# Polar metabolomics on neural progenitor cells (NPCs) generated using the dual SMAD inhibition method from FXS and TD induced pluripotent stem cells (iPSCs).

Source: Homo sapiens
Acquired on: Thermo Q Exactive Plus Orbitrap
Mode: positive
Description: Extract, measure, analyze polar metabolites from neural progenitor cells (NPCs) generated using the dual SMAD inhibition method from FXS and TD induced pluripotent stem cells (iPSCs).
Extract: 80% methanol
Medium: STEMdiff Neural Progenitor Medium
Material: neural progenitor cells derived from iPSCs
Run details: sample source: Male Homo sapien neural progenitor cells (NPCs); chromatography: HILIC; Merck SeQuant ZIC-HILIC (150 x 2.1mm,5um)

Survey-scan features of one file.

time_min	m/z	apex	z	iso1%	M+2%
12.77	174.112	4.6e4	-	-	-
12.77	167.118	4.3e4	-	-	-
12.79	191.077	3.1e5	-	-	-
12.79	209.075	1.3e5	-	-	-
12.79	231.069	7.9e4	-	-	-
12.79	164.093	5.2e4	-	-	-
12.79	273.189	5.2e4	-	-	-
12.79	201.123	4.9e4	-	-	-
12.79	99.044	4.3e4	-	-	-
12.79	178.097	3.9e4	-	-	-
12.79	218.139	3.9e4	-	-	-
12.79	362.211	3.8e4	-	-	-
12.79	144.077	3.7e4	-	-	-
12.82	169.095	4.6e5	-	-	-
12.82	289.053	9.2e4	-	-	-
12.82	125.060	4.9e4	-	-	-
12.82	121.101	4.0e4	-	-	-
12.84	289.041	8.0e4	-	-	-
12.84	197.154	5.2e4	-	-	-
12.84	150.027	5.1e4	-	-	-
12.84	389.345	4.6e4	-	-	-
12.84	436.342	3.9e4	-	-	-
12.86	222.920	6.0e4	-	-	-
12.86	249.067	5.0e4	-	-	-
12.86	236.149	4.8e4	-	-	-
12.86	303.921	4.5e4	-	-	-
12.86	300.983	4.2e4	-	-	-
12.86	183.974	4.2e4	-	-	-
12.86	114.128	4.2e4	-	-	-
12.89	181.031	6.0e4	-	-	-
12.89	143.048	4.8e4	-	-	-
12.89	121.065	4.0e4	-	-	-
12.91	262.907	9.9e4	-	-	-
12.91	129.055	5.8e4	-	-	-
12.91	74.095	5.5e4	-	-	-
12.94	130.097	4.3e5	-	-	-
12.94	215.223	5.3e4	-	-	-
12.94	213.185	5.3e4	-	-	-
12.94	120.089	4.1e4	-	-	-
12.96	175.111	4.1e5	-	-	-
12.96	175.108	2.3e5	-	-	-
12.96	137.984	4.4e4	-	-	-
12.98	116.053	5.1e4	-	-	-
12.98	186.149	4.5e4	-	-	-
13.01	175.096	2.9e5	-	-	-
13.01	175.144	2.0e5	-	-	-
13.01	172.146	6.9e4	-	-	-
13.01	380.241	6.7e4	-	-	-
13.01	160.181	5.0e4	-	-	-
13.01	169.086	4.4e4	-	-	-
13.03	175.125	5.6e5	-	-	-
13.03	107.086	6.3e4	-	-	-
13.03	240.112	5.1e4	-	-	-
13.03	142.061	4.4e4	-	-	-
13.03	302.196	3.8e4	-	-	-
13.06	198.104	1.4e5	-	-	-
13.06	175.044	1.2e5	-	-	-
13.06	220.112	8.9e4	-	-	-
13.06	213.094	4.3e4	-	-	-
13.06	174.131	3.8e4	-	-	-
13.08	70.065	9.4e4	-	-	-
13.08	253.096	8.5e4	-	-	-
13.08	259.075	6.3e4	-	-	-
13.08	198.001	6.2e4	-	-	-
13.08	114.128	5.5e4	-	-	-
13.08	131.101	5.3e4	-	-	-
13.08	252.144	4.1e4	-	-	-
13.10	386.206	6.4e5	-	-	-
13.10	349.230	4.1e5	-	-	-
13.10	371.212	3.0e5	-	-	-
13.10	157.108	1.7e5	-	-	-
13.10	179.090	1.6e5	-	-	-
13.10	213.075	1.5e5	-	-	-
13.10	317.047	1.1e5	-	-	-
13.10	114.103	9.5e4	-	-	-
13.10	123.092	5.6e4	-	-	-
13.10	91.029	4.7e4	-	-	-
13.10	180.074	4.6e4	-	-	-
13.10	508.002	4.3e4	-	-	-
13.10	216.123	4.1e4	-	-	-
13.13	219.083	4.9e5	-	-	-
13.13	238.115	3.3e5	-	-	-
13.13	317.059	2.1e5	-	-	-
13.13	70.065	1.1e5	-	-	-
13.13	235.057	8.9e4	-	-	-
13.13	393.194	8.9e4	-	-	-
13.13	268.212	6.8e4	-	-	-
13.15	175.129	3.3e5	-	-	-
13.15	175.138	1.6e5	-	-	-
13.15	175.102	1.5e5	-	-	-
13.15	201.135	1.2e5	-	-	-
13.15	173.998	1.1e5	-	-	-
13.15	131.129	7.7e4	-	-	-
13.15	200.128	6.5e4	-	-	-
13.15	109.065	5.3e4	-	-	-
13.15	191.092	4.8e4	-	-	-
13.15	192.102	4.3e4	-	-	-
13.15	207.138	4.0e4	-	-	-
13.17	175.098	1.9e5	-	-	-
13.17	295.077	1.6e5	-	-	-
